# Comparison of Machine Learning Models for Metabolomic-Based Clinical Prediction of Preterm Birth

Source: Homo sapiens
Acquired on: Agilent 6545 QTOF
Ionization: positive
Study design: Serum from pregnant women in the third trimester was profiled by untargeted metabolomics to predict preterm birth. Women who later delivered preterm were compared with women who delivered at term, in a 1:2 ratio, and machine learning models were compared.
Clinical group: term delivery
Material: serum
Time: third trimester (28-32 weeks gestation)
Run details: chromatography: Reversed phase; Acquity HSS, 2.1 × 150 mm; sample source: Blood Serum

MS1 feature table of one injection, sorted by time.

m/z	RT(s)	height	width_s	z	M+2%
132.962	5	2.3e2	2	-	-
112.955	6	3.3e2	5	-	-
108.988	7	2.6e2	2	-	-
98.962	8	2.2e2	4	-	-
171.992	9	2.9e2	2	-	-
193.930	11	2.8e2	4	-	-
223.988	11	2.8e2	6	-	-
89.009	11	4.1e2	36	-	-
182.961	13	3.2e2	11	-	-
63.003	14	3.7e2	10	-	-
183.987	14	3.8e2	12	-	-
188.919	15	2.6e2	5	-	-
132.962	18	3.1e2	3	-	-
107.966	20	3.3e2	11	-	-
117.935	23	2.5e2	3	-	-
69.994	24	2.8e2	2	-	-
67.996	25	2.7e2	9	-	-
103.955	27	4.9e2	39	-	-
63.003	27	4.3e2	15	-	-
171.992	27	3.0e2	8	-	-
91.007	28	5.9e2	38	-	-
182.961	29	2.6e2	4	-	-
183.987	30	2.5e2	3	-	-
67.996	32	4.4e2	12	-	-
100.998	34	3.1e2	5	-	-
160.959	36	3.6e2	8	-	-
157.083	37	6.9e2	26	-	-
117.960	38	3.0e2	2	-	-
133.972	38	2.8e2	3	-	-
182.961	39	2.5e2	5	-	-
219.898	40	2.6e2	4	-	-
160.960	40	3.4e2	2	-	-
183.987	41	2.8e2	3	-	-
143.959	42	3.3e2	9	-	-
188.919	42	2.9e2	3	-	-
123.092	43	3.8e2	11	-	-
119.960	44	4.3e2	21	-	-
182.962	44	3.2e2	2	-	-
129.019	44	2.3e2	2	-	-
74.531	45	5.7e2	3	-	-
